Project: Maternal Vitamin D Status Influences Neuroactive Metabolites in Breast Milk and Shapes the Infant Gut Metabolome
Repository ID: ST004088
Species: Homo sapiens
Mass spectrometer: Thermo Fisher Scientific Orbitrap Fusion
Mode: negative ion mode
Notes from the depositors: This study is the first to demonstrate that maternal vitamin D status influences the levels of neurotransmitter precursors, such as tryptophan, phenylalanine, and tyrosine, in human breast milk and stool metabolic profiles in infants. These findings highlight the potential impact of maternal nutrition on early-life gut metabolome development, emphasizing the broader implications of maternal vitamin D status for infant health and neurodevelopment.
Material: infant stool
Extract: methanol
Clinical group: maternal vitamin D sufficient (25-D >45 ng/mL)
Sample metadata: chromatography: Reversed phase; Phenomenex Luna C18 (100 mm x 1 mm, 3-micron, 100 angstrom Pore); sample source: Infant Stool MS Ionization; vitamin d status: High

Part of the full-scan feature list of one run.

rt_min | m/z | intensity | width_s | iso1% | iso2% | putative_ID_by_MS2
13.09 | 158.082 | 1.6e5 | 5 | - | - |
13.09 | 116.928 | 3.7e5 | 5 | - | - |
13.13 | 145.931 | 1.4e5 | 5 | - | - |
13.15 | 263.104 | 2.0e5 | 8 | - | - |
13.18 | 207.931 | 1.4e5 | 35 | - | - |
13.19 | 116.928 | 3.7e5 | 2 | - | - |
13.22 | 158.082 | 1.6e5 | 9 | - | - |
13.24 | 116.928 | 3.7e5 | 4 | - | - |
13.31 | 241.119 | 1.7e5 | 8 | 12 | - |
13.31 | 116.928 | 3.7e5 | 13 | - | - |
13.42 | 145.931 | 1.5e5 | 10 | - | - |
13.47 | 116.928 | 3.8e5 | 6 | - | - |
13.49 | 145.931 | 1.4e5 | 5 | - | - |
13.54 | 131.071 | 1.5e5 | 2 | - | - |
13.56 | 116.928 | 3.7e5 | 5 | - | - |
13.60 | 493.146 | 2.8e5 | 11 | 24 | - |
13.62 | 158.082 | 1.7e5 | 5 | - | - |
13.64 | 131.071 | 1.1e6 | 5 | - | - | C6H11O3-
13.72 | 116.928 | 3.6e5 | 9 | - | - |
13.77 | 275.994 | 1.3e5 | 16 | - | - |
13.78 | 131.071 | 1.8e6 | 3 | 0 | - | C6H11O3-
13.79 | 131.071 | 1.8e6 | 4 | 0 | - | C6H11O3-
13.79 | 121.029 | 7.2e5 | 6 | - | - |
13.88 | 116.928 | 3.6e5 | 7 | - | - |
13.88 | 173.082 | 3.2e5 | 9 | 9 | 1 | Suberic acid, C8H14O4 [M-H]-
13.93 | 116.928 | 3.6e5 | 5 | - | - |
13.94 | 158.082 | 1.6e5 | 2 | - | - |
13.97 | 317.114 | 5.5e5 | 8 | 17 | 1 |
13.99 | 183.066 | 9.5e5 | 8 | 10 | - | C9H11O4-
14.05 | 158.082 | 1.7e5 | 21 | - | - |
14.06 | 145.931 | 1.3e5 | 3 | - | - |
14.08 | 493.146 | 2.3e5 | 13 | 25 | 4 |
14.21 | 190.928 | 6.8e5 | 2 | 3 | 10 |
14.21 | 146.939 | 4.0e5 | 2 | 2 | 3 |
14.21 | 336.858 | 3.4e5 | 2 | - | - |
14.21 | 307.856 | 1.8e5 | 3 | 3 | 15 |
14.21 | 338.859 | 1.2e5 | 2 | - | - |
14.29 | 166.059 | 2.1e5 | 2 | - | - |
14.33 | 165.056 | 2.5e6 | 8 | 10 | 1 | 3-phenyllactic acid, C9H10O3 [M-H]-
14.33 | 147.045 | 1.7e5 | 7 | 9 | - |
14.33 | 309.978 | 1.3e5 | 8 | 10 | - |
14.37 | 317.114 | 3.8e5 | 10 | - | - |
14.37 | 273.125 | 1.7e5 | 9 | 16 | - |
14.38 | 489.151 | 2.0e5 | 12 | 25 | 5 |
14.39 | 359.125 | 1.3e5 | 8 | 20 | - |
14.44 | 116.928 | 3.7e5 | 4 | - | - |
14.44 | 171.066 | 1.3e5 | 4 | - | - | C8H11O4-
14.49 | 158.082 | 1.6e5 | 12 | - | - |
14.50 | 204.066 | 4.7e5 | 8 | 12 | - |
14.51 | 116.928 | 3.5e5 | 6 | - | - |
14.56 | 116.928 | 3.3e5 | 4 | - | - |
14.61 | 507.162 | 1.3e5 | 23 | 26 | 5 |
14.65 | 511.285 | 2.5e5 | 9 | 27 | 6 |
14.67 | 158.082 | 1.7e5 | 11 | - | - |
14.79 | 187.098 | 6.9e5 | 8 | 9 | 1 | Azelaic acid, C9H16O4 [M-H]-
14.94 | 129.056 | 2.2e5 | 9 | - | - |
14.95 | 255.114 | 2.1e5 | 10 | 16 | - |
15.02 | 129.056 | 3.2e5 | 4 | - | - |
15.02 | 331.130 | 1.3e5 | 8 | 18 | - |
15.03 | 144.045 | 1.6e5 | 3 | - | - |
15.06 | 313.119 | 1.0e6 | 8 | 19 | 2 |
15.06 | 144.045 | 1.7e5 | 5 | 9 | - |
15.20 | 158.082 | 1.7e5 | 39 | - | - |
15.22 | 116.928 | 3.4e5 | 14 | - | - |
15.22 | 507.260 | 2.2e5 | 8 | 30 | 6 |
15.28 | 255.114 | 1.5e5 | 8 | 14 | - |
15.30 | 116.928 | 3.3e5 | 15 | - | - |
15.32 | 129.056 | 1.9e5 | 2 | - | - |
15.36 | 129.056 | 3.0e5 | 3 | - | - |
15.37 | 158.082 | 1.6e5 | 5 | - | - |
15.42 | 469.281 | 4.5e5 | 9 | 27 | 5 | C25H41O8-
15.42 | 423.275 | 1.2e5 | 9 | 27 | 4 |
15.44 | 313.119 | 5.5e5 | 8 | 19 | 2 |
15.47 | 129.056 | 5.0e5 | 11 | 7 | 1 |
15.55 | 489.151 | 1.9e5 | 14 | 26 | - |
15.56 | 116.928 | 3.4e5 | 12 | - | - |
15.59 | 158.082 | 1.7e5 | 142 | - | - |
15.65 | 201.113 | 3.5e5 | 6 | 11 | - |
15.74 | 267.160 | 2.3e5 | 8 | 16 | - |
15.86 | 430.281 | 2.2e5 | 8 | 28 | 4 |
15.90 | 116.928 | 3.2e5 | 10 | - | - |
15.90 | 487.237 | 1.9e5 | 35 | 29 | 6 |
15.97 | 297.124 | 1.3e5 | 8 | 20 | - |
16.06 | 469.281 | 2.4e5 | 8 | 26 | 4 | C25H41O8-
16.24 | 507.260 | 3.0e5 | 9 | 31 | 5 | C27H39O9-
16.36 | 313.119 | 9.9e5 | 8 | 19 | 1 |
16.46 | 215.129 | 3.0e5 | 8 | 12 | - |
16.47 | 453.286 | 2.4e5 | 8 | 31 | 4 |
16.53 | 116.928 | 3.1e5 | 35 | - | - |
16.64 | 613.359 | 2.5e5 | 9 | 36 | 8 |
16.70 | 313.119 | 3.1e5 | 8 | 18 | - |
16.71 | 509.276 | 4.1e5 | 10 | 29 | 5 |
16.75 | 352.028 | 1.9e5 | 126 | - | - |
16.80 | 329.233 | 7.6e5 | 10 | 19 | 2 |
16.91 | 468.130 | 2.4e5 | 68 | 21 | - |
16.91 | 342.174 | 1.4e5 | 8 | 20 | 5 |
16.97 | 487.237 | 5.7e5 | 27 | 27 | 4 |
17.04 | 550.321 | 2.1e5 | 8 | 40 | 6 |
17.09 | 116.928 | 3.0e5 | 46 | - | - |
17.24 | 229.145 | 2.1e5 | 8 | 13 | - |
